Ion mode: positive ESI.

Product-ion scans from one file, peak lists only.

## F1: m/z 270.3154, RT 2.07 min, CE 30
229.125	20
270.315	100

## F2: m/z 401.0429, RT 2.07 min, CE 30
229.124	37
229.140	15
401.043	100

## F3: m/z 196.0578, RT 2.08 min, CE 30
45.034	38
196.058	100

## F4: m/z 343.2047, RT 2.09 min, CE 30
229.134	44
231.080	22
343.205	100

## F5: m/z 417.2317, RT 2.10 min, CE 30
119.086	42
120.089	32
202.107	40
203.111	24
229.130	38
417.232	100

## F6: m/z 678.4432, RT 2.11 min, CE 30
89.060	100
229.125	92
291.232	61
661.451	88
672.770	94

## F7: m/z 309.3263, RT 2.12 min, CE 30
59.049	2
161.096	1
177.091	1
229.118	1
229.121	2
229.126	4
229.130	6
229.134	5
229.138	3
229.141	1
247.169	1
257.153	1
275.164	6
292.190	2
309.326	100

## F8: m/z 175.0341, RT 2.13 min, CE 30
88.021	49
104.053	33
130.032	43
175.034	100

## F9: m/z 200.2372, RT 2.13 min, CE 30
200.092	17
200.201	32
200.237	100

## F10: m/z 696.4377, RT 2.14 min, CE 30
89.060	26
229.133	100
679.408	31
696.438	81

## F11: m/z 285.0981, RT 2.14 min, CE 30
57.070	7
86.096	5
171.092	4
214.097	16
229.119	9
229.124	33
229.136	26
229.140	13
240.232	100
260.103	8
285.098	80

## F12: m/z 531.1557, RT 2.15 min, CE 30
229.121	24
229.137	41
531.156	100

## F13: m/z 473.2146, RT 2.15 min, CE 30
229.133	11
473.215	100

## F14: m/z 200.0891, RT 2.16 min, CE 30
200.089	100
200.128	4
200.201	8
200.237	9

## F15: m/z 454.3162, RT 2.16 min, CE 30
169.086	15
197.081	11
229.118	8
229.127	14
229.130	51
229.134	43
354.227	27
454.316	100

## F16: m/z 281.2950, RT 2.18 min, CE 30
97.076	1
229.130	3
281.295	100

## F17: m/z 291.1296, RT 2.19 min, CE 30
229.125	2
229.130	10
262.091	4
291.129	100

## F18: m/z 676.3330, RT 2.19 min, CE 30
86.096	22
183.077	14
217.064	14
229.121	71
229.133	100
229.137	90
240.098	22
274.086	49
387.170	28
486.237	42
557.275	45
676.333	34

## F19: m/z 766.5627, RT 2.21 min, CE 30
89.060	14
229.133	72
577.518	100
749.512	13

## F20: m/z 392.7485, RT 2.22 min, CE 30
89.060	67
229.130	100

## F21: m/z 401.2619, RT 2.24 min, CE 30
89.060	100
133.086	54
229.121	36
384.236	100
392.748	79

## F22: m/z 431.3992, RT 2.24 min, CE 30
229.130	100
296.295	87
431.395	66

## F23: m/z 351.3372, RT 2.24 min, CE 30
229.126	5
229.130	36
229.133	6
307.311	7
351.337	100

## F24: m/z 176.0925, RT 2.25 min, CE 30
86.060	100
135.079	8
140.071	9
176.092	19

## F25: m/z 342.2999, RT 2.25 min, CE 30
229.130	56
342.300	100

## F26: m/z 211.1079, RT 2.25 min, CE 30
70.065	19
86.060	13
98.984	16
211.107	100

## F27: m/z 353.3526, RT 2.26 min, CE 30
229.126	20
353.353	100

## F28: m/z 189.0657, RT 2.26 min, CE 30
189.066	100
189.113	16
189.164	13

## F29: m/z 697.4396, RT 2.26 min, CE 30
89.060	43
133.086	16
229.131	27
680.412	39
697.439	100

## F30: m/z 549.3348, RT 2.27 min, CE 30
112.100	18
221.095	30
229.125	28
239.106	100
549.333	98

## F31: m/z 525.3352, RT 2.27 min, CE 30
112.100	4
221.096	9
229.123	14
229.130	8
229.139	7
239.106	24
357.146	3
508.428	5
508.432	4
525.333	100

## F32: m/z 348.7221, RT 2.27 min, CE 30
89.060	16
229.130	100
340.210	13

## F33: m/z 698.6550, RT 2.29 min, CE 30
221.084	3
225.043	3
229.136	4
239.094	3
411.336	5
412.320	4
429.347	4
698.655	100

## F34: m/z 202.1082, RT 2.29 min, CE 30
116.035	10
124.076	13
142.086	9
161.082	15
184.097	10
202.108	100

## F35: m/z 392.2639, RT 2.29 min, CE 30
149.023	45
175.148	40
228.196	90
229.130	77
392.264	100

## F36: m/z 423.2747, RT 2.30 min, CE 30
89.060	100
133.086	38
229.134	50
406.249	81
414.762	62

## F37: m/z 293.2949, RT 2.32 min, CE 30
229.122	14
229.137	17
293.295	100

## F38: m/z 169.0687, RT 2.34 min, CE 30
151.058	100
169.069	87

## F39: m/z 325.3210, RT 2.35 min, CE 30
229.117	4
229.132	26
325.321	100

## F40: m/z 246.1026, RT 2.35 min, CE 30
229.124	7
229.134	19
246.102	100

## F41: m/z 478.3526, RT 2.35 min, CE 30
105.070	9
229.125	43
229.141	13
378.263	27
478.352	100

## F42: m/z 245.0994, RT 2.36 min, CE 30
229.124	7
229.127	3
229.130	10
229.140	3
245.100	100

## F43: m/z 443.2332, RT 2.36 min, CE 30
229.130	14
399.170	13
443.233	100

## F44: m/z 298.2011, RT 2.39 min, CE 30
95.086	47
136.062	48
229.130	86
298.201	100

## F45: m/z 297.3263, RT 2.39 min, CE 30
57.070	5
133.065	4
229.126	5
279.232	5
297.326	100

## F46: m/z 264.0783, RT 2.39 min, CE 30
197.036	35
229.130	100

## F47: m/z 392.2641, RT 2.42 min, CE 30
149.023	10
228.196	11
229.130	100
375.347	7
392.265	13

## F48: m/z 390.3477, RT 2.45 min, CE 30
229.127	24
229.130	9
275.248	6
281.248	3
303.243	16
320.270	5
390.348	100

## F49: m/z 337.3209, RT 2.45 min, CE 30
293.296	7
337.322	100

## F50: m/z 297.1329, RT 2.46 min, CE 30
133.065	100
229.127	74
229.133	51
279.233	10
297.132	16

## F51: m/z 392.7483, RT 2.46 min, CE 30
89.060	76
133.086	39
229.128	100
384.237	33

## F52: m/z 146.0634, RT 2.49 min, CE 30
56.049	71
60.044	37
61.011	62
62.929	28
69.070	41
86.096	100
87.080	37
104.053	58
121.966	45
122.970	35
146.060	54

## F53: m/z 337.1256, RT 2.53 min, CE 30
229.122	6
229.126	8
229.130	11
229.134	8
229.138	5
337.126	100

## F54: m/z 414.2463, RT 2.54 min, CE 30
71.086	6
121.065	9
229.130	18
271.154	12
397.295	15
414.246	100

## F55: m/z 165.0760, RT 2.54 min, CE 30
93.070	50
121.065	100
165.077	54

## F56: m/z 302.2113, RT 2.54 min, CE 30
229.130	14
302.211	100

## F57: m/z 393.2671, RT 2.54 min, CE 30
229.136	92
229.199	100
393.268	88

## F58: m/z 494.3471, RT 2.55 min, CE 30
54.928	5
102.091	5
184.169	4
209.117	6
229.110	4
229.121	8
229.127	26
229.137	10
229.146	5
237.112	5
354.228	5
394.259	26
494.347	100

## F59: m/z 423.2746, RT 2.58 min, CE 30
89.060	100
133.086	45
229.124	45
229.130	83
406.249	81
414.761	78

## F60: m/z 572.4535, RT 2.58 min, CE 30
89.060	10
215.128	46
229.119	10
229.135	48
283.263	45
572.452	100
